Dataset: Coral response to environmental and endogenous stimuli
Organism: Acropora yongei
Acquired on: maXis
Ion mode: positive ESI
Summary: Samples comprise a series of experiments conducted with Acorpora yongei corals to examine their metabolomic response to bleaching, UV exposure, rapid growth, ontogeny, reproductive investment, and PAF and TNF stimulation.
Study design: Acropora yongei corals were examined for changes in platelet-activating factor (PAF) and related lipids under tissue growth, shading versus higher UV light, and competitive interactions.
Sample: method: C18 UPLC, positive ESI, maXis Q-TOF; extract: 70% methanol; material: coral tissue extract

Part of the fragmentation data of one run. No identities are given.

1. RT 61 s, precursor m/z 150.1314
[105.0585, 6]
[106.0625, 7]
[107.0732, 7]
[116.9306, 14]
[121.0960, 10]
[132.0785, 7]
[134.0961, 44]
[134.9463, 8]
[135.1046, 100]
[136.1071, 13]

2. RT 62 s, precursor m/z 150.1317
[95.0681, 12]
[107.0815, 9]
[116.9305, 23]
[120.0864, 11]
[134.0958, 38]
[134.9455, 31]
[135.1062, 100]
[136.1065, 15]
[137.1117, 11]
[138.9518, 10]

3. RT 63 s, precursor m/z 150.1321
[106.0707, 19]
[116.9278, 13]
[118.0656, 13]
[120.0839, 17]
[121.9429, 15]
[132.0832, 24]
[134.0980, 97]
[134.9423, 18]
[135.1037, 100]
[136.1079, 31]

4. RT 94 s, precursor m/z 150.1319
[106.0564, 8]
[106.9642, 10]
[117.0612, 12]
[120.0815, 25]
[133.0891, 8]
[134.0966, 100]
[134.9415, 7]
[135.1043, 83]
[136.1082, 10]
[148.1134, 9]

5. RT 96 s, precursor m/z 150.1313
[92.9014, 9]
[103.0548, 11]
[115.0138, 8]
[116.9332, 11]
[118.0667, 14]
[120.0792, 41]
[121.0828, 11]
[134.0974, 40]
[135.1044, 100]
[137.1046, 10]

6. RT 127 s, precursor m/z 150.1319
[103.0528, 14]
[106.0666, 15]
[117.0676, 19]
[121.0849, 20]
[132.0808, 13]
[134.0966, 76]
[135.1038, 100]
[136.1062, 25]
[137.9845, 15]
[150.1289, 32]

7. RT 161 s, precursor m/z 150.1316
[94.0686, 11]
[104.0065, 10]
[106.0706, 10]
[107.0726, 11]
[119.0700, 9]
[121.0806, 10]
[134.0977, 52]
[134.9436, 11]
[135.1051, 100]
[136.1067, 35]

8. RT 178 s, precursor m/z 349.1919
[115.0738, 72]
[137.0885, 80]
[158.0601, 65]
[179.0374, 70]
[194.0854, 67]
[197.9948, 65]
[230.9421, 84]
[248.9577, 100]
[255.0139, 65]
[332.8530, 73]

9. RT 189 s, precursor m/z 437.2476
[141.0677, 88]
[213.9432, 88]
[227.1168, 88]
[249.9444, 92]
[320.8967, 100]
[324.8840, 85]
[348.8527, 82]
[383.1707, 99]
[395.8688, 83]
[409.1601, 99]

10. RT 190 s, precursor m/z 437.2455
[118.0775, 96]
[120.0689, 81]
[158.0124, 86]
[194.0991, 75]
[225.1686, 89]
[298.8301, 75]
[313.8416, 87]
[316.8384, 100]
[357.2851, 97]
[382.3181, 93]

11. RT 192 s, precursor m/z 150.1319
[88.9606, 8]
[90.9115, 7]
[107.0855, 12]
[108.0784, 11]
[118.0666, 9]
[119.0787, 9]
[120.0793, 22]
[134.0966, 60]
[135.1042, 100]
[136.1078, 21]

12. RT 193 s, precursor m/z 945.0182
[527.0491, 55]
[615.3017, 82]
[646.5874, 100]
[764.6241, 94]
[773.7865, 86]
[830.9329, 65]
[934.2780, 41]
[938.9860, 80]

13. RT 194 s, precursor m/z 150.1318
[102.0412, 6]
[105.0382, 6]
[105.0576, 6]
[107.0736, 7]
[118.0655, 7]
[120.0808, 17]
[121.0922, 5]
[134.0980, 48]
[135.1041, 100]
[136.1088, 18]

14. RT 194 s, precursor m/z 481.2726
[120.0820, 95]
[144.0652, 100]
[154.0450, 93]
[233.9548, 72]
[327.3424, 89]
[328.7554, 75]
[332.9036, 70]
[360.0026, 71]
[364.0049, 70]
[422.2580, 96]

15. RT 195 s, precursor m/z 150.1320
[91.0540, 5]
[106.0646, 10]
[107.0878, 5]
[120.0807, 23]
[121.0866, 5]
[134.0967, 65]
[135.1040, 100]
[136.1077, 24]
[138.0969, 6]
[150.1295, 21]

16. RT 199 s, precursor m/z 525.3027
[227.1229, 84]
[252.0695, 92]
[253.1386, 83]
[319.0919, 100]
[364.1263, 83]
[406.0022, 97]
[432.9120, 92]
[457.9809, 86]
[474.9062, 92]
[479.3881, 84]

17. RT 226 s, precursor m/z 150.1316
[107.0721, 10]
[107.0887, 6]
[108.0828, 6]
[117.0527, 6]
[120.0814, 36]
[134.0977, 45]
[135.1045, 100]
[136.1062, 10]
[148.1087, 6]
[150.1277, 13]

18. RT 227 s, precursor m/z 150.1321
[91.0540, 6]
[103.0570, 7]
[105.0709, 9]
[106.0646, 7]
[107.0754, 11]
[117.0699, 13]
[120.0822, 32]
[134.0962, 65]
[135.1043, 100]
[136.1077, 21]

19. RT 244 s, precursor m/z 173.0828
[106.9611, 41]
[115.0162, 47]
[120.9408, 41]
[133.9793, 48]
[138.9501, 100]
[152.9544, 47]
[155.0571, 45]
[156.9604, 86]
[157.0659, 42]
[162.0634, 48]

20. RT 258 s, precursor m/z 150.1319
[109.0906, 5]
[116.9299, 8]
[117.0754, 6]
[118.0692, 6]
[120.0798, 19]
[134.0979, 72]
[134.9831, 6]
[135.1050, 100]
[136.1057, 19]
[150.1290, 22]

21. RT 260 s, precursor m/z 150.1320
[104.0512, 5]
[106.0686, 6]
[107.0683, 5]
[118.0652, 8]
[120.0815, 19]
[121.0960, 6]
[134.0965, 52]
[135.1053, 100]
[136.1098, 27]
[137.1139, 5]

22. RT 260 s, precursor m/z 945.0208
[180.0639, 92]
[188.1045, 83]
[507.4879, 73]
[559.7942, 74]
[763.5850, 64]
[768.2003, 79]
[778.1166, 64]
[792.2250, 67]
[854.8123, 73]
[943.4564, 100]

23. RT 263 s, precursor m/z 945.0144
[323.1895, 90]
[329.1595, 78]
[395.1563, 68]
[517.1409, 72]
[731.8174, 97]
[732.7222, 75]
[758.7367, 100]
[799.7092, 62]
[807.6020, 97]
[831.3005, 85]

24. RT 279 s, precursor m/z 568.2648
[151.0782, 12]
[211.0973, 12]
[231.1751, 20]
[232.1867, 17]
[249.1830, 23]
[277.1782, 100]
[278.1806, 14]
[351.2181, 27]
[364.2096, 16]
[395.2081, 13]

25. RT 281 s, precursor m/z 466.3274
[158.0843, 41]
[199.1470, 33]
[209.1339, 23]
[225.1618, 32]
[227.1452, 31]
[227.1777, 33]
[319.2429, 48]
[337.2537, 85]
[412.2850, 100]
[413.2883, 34]

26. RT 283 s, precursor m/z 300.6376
[172.0736, 28]
[223.1217, 27]
[227.0871, 27]
[230.1215, 39]
[230.9298, 30]
[242.1034, 27]
[243.1232, 30]
[244.1296, 100]
[253.1407, 47]
[262.1411, 62]

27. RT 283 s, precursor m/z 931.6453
[275.1376, 16]
[412.2923, 21]
[414.2928, 17]
[430.2921, 84]
[431.2940, 27]
[448.3000, 50]
[449.3043, 22]
[466.3151, 100]
[467.3116, 27]
[580.2533, 17]

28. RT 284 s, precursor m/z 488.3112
[123.1192, 14]
[134.0712, 15]
[141.0900, 18]
[376.3374, 14]
[412.2834, 15]
[413.2673, 41]
[414.2656, 17]
[429.8572, 15]
[459.2509, 14]
[470.2859, 100]

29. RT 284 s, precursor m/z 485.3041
[255.1087, 63]
[295.1534, 58]
[360.1119, 55]
[368.0750, 62]
[409.2285, 62]
[413.2967, 68]
[423.2767, 100]
[425.2648, 57]
[483.1471, 61]
[483.2675, 93]

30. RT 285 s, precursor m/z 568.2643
[186.0174, 9]
[249.1864, 10]
[277.1810, 100]
[278.1819, 20]
[346.2075, 9]
[351.2180, 76]
[352.2233, 15]
[365.2246, 12]
[383.2408, 11]
[431.1758, 11]

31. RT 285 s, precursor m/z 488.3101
[115.0865, 88]
[153.0930, 86]
[217.0810, 76]
[267.0597, 100]
[309.1280, 72]
[325.1568, 69]
[331.2103, 72]
[355.8158, 85]
[385.2461, 78]
[470.2855, 96]

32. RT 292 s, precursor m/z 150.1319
[104.0535, 3]
[107.0800, 3]
[116.9301, 3]
[119.0703, 4]
[120.0828, 10]
[121.0869, 5]
[134.0971, 66]
[135.1046, 100]
[136.1080, 10]
[148.1306, 3]

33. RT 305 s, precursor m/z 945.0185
[135.0549, 56]
[161.0212, 100]
[170.1370, 84]
[292.1595, 68]
[371.1439, 81]
[393.2128, 65]
[678.7849, 57]
[744.7148, 55]
[776.8412, 57]
[942.5579, 59]

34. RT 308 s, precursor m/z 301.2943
[184.0716, 15]
[211.1002, 18]
[212.9286, 14]
[218.8882, 13]
[220.8742, 16]
[230.0627, 13]
[230.9299, 13]
[240.2314, 100]
[241.2397, 21]
[262.9321, 13]

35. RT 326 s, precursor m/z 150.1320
[90.9760, 3]
[91.0547, 5]
[107.0748, 3]
[117.0686, 3]
[120.0815, 20]
[121.0878, 5]
[134.0973, 47]
[135.1047, 100]
[136.1094, 20]
[150.1286, 11]

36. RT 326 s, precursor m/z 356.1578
[131.0017, 29]
[156.0365, 36]
[191.0397, 37]
[194.0960, 34]
[210.0487, 30]
[228.0578, 48]
[275.1216, 100]
[276.1299, 36]
[293.0553, 34]
[311.0699, 38]

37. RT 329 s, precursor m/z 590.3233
[147.1181, 19]
[149.1384, 10]
[331.2679, 31]
[349.2324, 11]
[349.2755, 31]
[361.2733, 11]
[387.2893, 12]
[405.3011, 100]
[406.3002, 33]
[503.2774, 15]

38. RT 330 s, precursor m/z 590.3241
[106.0510, 16]
[173.0218, 21]
[175.1540, 18]
[184.0725, 48]
[289.2155, 18]
[331.2655, 35]
[349.2742, 16]
[405.3005, 100]
[406.3067, 25]
[503.2811, 14]

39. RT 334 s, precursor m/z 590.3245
[173.0209, 32]
[260.0528, 25]
[331.2652, 100]
[387.3007, 20]
[405.3009, 89]
[406.3040, 43]
[418.2937, 31]
[485.2655, 48]
[503.2768, 74]
[504.2785, 29]

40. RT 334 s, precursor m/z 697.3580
[133.1031, 65]
[219.0532, 76]
[269.0747, 63]
[276.1358, 65]
[289.1231, 60]
[332.2725, 67]
[350.9603, 100]
[427.1678, 58]
[520.8777, 59]
[635.2178, 57]

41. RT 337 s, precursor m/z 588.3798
[96.0446, 16]
[97.0654, 15]
[104.1076, 34]
[173.0199, 14]
[184.0730, 100]
[237.0454, 15]
[331.2592, 41]
[366.2293, 30]
[405.2997, 30]
[424.8750, 16]

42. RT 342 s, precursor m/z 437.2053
[108.0143, 88]
[181.1550, 88]
[219.1412, 87]
[233.1453, 80]
[292.2101, 79]
[311.8596, 100]
[318.1751, 87]
[320.0024, 80]
[331.1917, 80]
[367.3497, 99]

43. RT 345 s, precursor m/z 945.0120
[181.0534, 53]
[229.1158, 84]
[444.2062, 65]
[533.2724, 85]
[671.8853, 85]
[719.6959, 65]
[812.2012, 88]
[877.6201, 51]
[897.6426, 60]
[945.0069, 100]

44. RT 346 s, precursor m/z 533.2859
[153.0488, 81]
[193.0525, 75]
[194.1019, 94]
[295.0852, 97]
[335.1843, 85]
[363.1815, 93]
[364.2328, 85]
[415.1439, 100]
[423.7848, 82]
[433.9230, 75]

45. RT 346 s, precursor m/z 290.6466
[105.0688, 61]
[125.0002, 100]
[162.9472, 49]
[167.0485, 53]
[177.1066, 42]
[180.9551, 56]
[184.0733, 70]
[214.9546, 43]
[219.0795, 42]
[255.0046, 43]

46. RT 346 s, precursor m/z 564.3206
[146.9831, 100]
[147.9852, 27]
[176.9954, 21]
[226.9730, 26]
[359.2544, 61]
[360.2577, 26]
[381.2421, 31]
[399.1623, 23]
[505.2325, 55]
[507.2416, 27]

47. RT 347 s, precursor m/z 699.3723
[137.0605, 48]
[285.2243, 47]
[324.0850, 67]
[437.2128, 43]
[530.7711, 48]
[533.2643, 100]
[537.3339, 50]
[594.7925, 52]
[639.4025, 44]
[651.2628, 48]

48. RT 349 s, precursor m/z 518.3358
[104.1060, 10]
[145.1063, 9]
[174.1319, 10]
[184.0746, 100]
[253.0377, 9]
[293.0959, 9]
[315.0031, 9]
[335.2612, 10]
[421.2205, 11]
[458.2628, 13]

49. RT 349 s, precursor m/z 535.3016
[121.0612, 10]
[146.9822, 10]
[150.0697, 11]
[161.1274, 10]
[163.0682, 11]
[203.0618, 10]
[293.1370, 10]
[309.8637, 13]
[468.2730, 12]
[533.2732, 100]

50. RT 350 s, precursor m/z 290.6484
[104.1083, 100]
[112.9936, 27]
[125.0014, 32]
[157.0992, 28]
[162.9466, 78]
[184.0743, 92]
[192.9548, 30]
[228.9791, 31]
[236.9845, 42]
[240.0975, 39]

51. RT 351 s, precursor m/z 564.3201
[104.1080, 48]
[193.0859, 9]
[251.0976, 9]
[361.2804, 11]
[381.2434, 12]
[505.2310, 100]
[505.3301, 9]
[506.2303, 44]
[507.2415, 20]
[562.2839, 9]

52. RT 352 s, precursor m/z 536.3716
[104.1080, 100]
[132.1027, 32]
[133.0984, 21]
[178.1077, 31]
[193.0803, 15]
[219.0207, 12]
[273.0095, 12]
[413.3174, 13]
[481.2363, 26]
[533.2750, 24]

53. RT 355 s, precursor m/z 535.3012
[104.1074, 100]
[123.0398, 33]
[175.0442, 34]
[184.0759, 34]
[185.0384, 38]
[289.1702, 35]
[367.1907, 33]
[390.8878, 36]
[397.8633, 34]
[412.0398, 33]

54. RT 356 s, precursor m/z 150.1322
[91.0535, 2]
[95.0681, 2]
[106.0651, 3]
[108.0819, 3]
[118.0668, 2]
[120.0826, 13]
[134.0971, 51]
[135.1047, 100]
[136.1080, 14]

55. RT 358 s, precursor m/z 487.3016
[109.1011, 99]
[177.1016, 91]
[217.1136, 80]
[301.8277, 83]
[309.1216, 94]
[309.9199, 97]
[318.9396, 82]
[349.1769, 100]
[412.8324, 88]
[434.2015, 100]

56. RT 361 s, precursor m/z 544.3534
[125.0014, 8]
[146.9846, 11]
[184.0739, 100]
[185.0777, 10]
[191.0696, 3]
[296.1153, 3]
[389.4453, 4]
[482.2295, 4]
[483.2413, 3]
[542.2768, 3]

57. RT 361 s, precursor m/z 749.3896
[253.1326, 87]
[279.1567, 89]
[300.9085, 85]
[305.8584, 85]
[403.1885, 96]
[469.2337, 96]
[469.8633, 87]
[536.8358, 98]
[588.3113, 87]
[621.0277, 100]

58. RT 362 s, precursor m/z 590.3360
[146.9824, 80]
[176.1519, 20]
[347.2714, 22]
[349.2769, 26]
[386.2823, 25]
[407.0780, 20]
[408.2721, 45]
[476.2781, 20]
[531.2481, 100]
[533.2556, 24]

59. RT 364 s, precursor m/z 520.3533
[104.1089, 26]
[125.0003, 10]
[184.0736, 100]
[185.0756, 8]
[186.0795, 6]
[305.1941, 6]
[339.9786, 5]
[414.4269, 5]
[435.2303, 5]
[502.3288, 10]

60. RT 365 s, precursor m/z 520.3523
[104.1077, 66]
[125.0020, 13]
[184.0735, 100]
[185.0773, 14]
[237.0703, 8]
[258.1134, 11]
[376.4615, 9]
[502.3290, 22]
[504.3418, 9]
[520.3450, 10]
